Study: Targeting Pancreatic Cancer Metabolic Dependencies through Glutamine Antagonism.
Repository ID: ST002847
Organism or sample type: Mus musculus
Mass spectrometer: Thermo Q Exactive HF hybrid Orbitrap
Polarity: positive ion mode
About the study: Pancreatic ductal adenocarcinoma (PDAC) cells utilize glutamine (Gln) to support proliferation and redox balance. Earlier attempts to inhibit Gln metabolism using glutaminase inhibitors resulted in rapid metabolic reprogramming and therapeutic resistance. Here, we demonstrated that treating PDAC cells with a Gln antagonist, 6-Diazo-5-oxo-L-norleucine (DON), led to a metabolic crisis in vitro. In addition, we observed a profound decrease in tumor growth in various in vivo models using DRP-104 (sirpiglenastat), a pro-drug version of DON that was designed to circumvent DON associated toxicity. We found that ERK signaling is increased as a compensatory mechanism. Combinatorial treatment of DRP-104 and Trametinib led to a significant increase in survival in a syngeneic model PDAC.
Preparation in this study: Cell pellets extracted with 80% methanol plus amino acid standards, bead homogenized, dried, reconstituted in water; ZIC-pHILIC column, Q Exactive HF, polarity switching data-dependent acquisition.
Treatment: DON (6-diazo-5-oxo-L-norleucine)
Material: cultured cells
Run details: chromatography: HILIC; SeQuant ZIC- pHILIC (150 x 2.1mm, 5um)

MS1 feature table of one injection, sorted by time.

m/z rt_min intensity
149.0266 10.11 7.4e5
203.1025 10.15 3.2e5
406.1307 10.20 4.0e5
147.0221 10.22 4.0e5
234.0767 10.24 9.3e6
201.0158 10.24 2.7e5
213.0979 10.28 3.7e6
104.0709 10.33 5.4e5
205.0681 10.38 9.8e6
114.0915 10.44 4.4e5
185.1647 10.46 3.2e5
183.0862 10.49 7.2e5
338.3407 10.49 5.3e5
212.0948 10.51 6.9e7
274.0915 10.58 5.1e5
310.1124 10.58 4.7e5
292.1019 10.58 2.6e5
213.0979 10.67 4.6e6
124.9995 10.70 3.1e5
338.0491 10.74 3.6e5
711.0670 10.74 3.3e5
713.0638 10.76 3.6e5
86.0968 10.76 2.9e5
446.0515 10.78 2.8e5
122.0419 10.78 2.8e5
258.0328 10.81 7.8e5
440.0593 10.81 6.6e5
257.2098 10.81 3.8e5
257.1296 10.81 3.4e5
257.9616 10.81 2.8e5
258.1842 10.83 1.4e6
122.0199 10.83 5.8e5
258.2594 10.83 5.2e5
283.1095 10.83 4.7e5
259.0142 10.83 3.2e5
121.9985 10.83 2.6e5
258.1097 10.86 6.8e8
184.0730 10.86 5.5e6
362.0825 10.86 4.3e6
124.9996 10.86 2.2e6
284.1055 10.86 1.9e6
361.0857 10.86 8.5e5
256.8456 10.86 5.1e5
259.3819 10.86 4.9e5
78.1043 10.86 4.8e5
78.0813 10.86 3.8e5
488.0839 10.86 3.8e5
261.6045 10.86 3.5e5
78.0933 10.86 3.4e5
257.1337 10.86 3.3e5
259.0910 10.86 2.9e5
104.1072 10.89 1.7e7
336.0863 10.89 5.6e6
258.0355 10.89 1.7e6
262.1023 10.89 1.5e6
258.1861 10.89 1.3e6
469.1962 10.89 9.4e5
122.0177 10.89 8.2e5
98.9844 10.89 7.3e5
86.0969 10.89 6.9e5
257.9585 10.89 5.2e5
122.0397 10.89 4.6e5
78.0798 10.89 4.4e5
78.0919 10.89 4.2e5
132.0210 10.89 3.4e5
78.1021 10.89 2.7e5
280.0913 10.92 8.0e6
515.2113 10.92 6.6e6
537.1930 10.92 1.8e6
389.1780 10.92 1.3e6
296.0651 10.92 8.8e5
343.1633 10.92 8.5e5
122.0184 10.92 8.0e5
78.1034 10.92 5.8e5
78.0923 10.92 5.3e5
121.9966 10.92 5.3e5
78.0810 10.92 5.1e5
132.1033 10.92 4.2e5
221.0179 10.92 2.9e5
258.1515 10.92 2.6e5
132.0486 10.95 1.2e6
132.1312 10.95 6.6e5
78.1026 10.95 4.0e5
78.0681 10.95 3.7e5
132.0920 10.95 3.5e5
122.0356 10.95 2.5e5
102.1280 10.98 5.4e5
121.9967 10.98 5.1e5
78.0807 10.98 3.8e5
131.7177 10.98 3.6e5
132.0767 11.00 5.3e8
120.0656 11.00 2.3e7
102.0553 11.00 4.9e6
74.0607 11.00 4.2e6
122.0418 11.00 5.9e5
78.0813 11.00 4.9e5
78.1039 11.00 4.9e5
131.7471 11.00 4.7e5
132.4074 11.00 4.2e5
131.7192 11.00 3.0e5
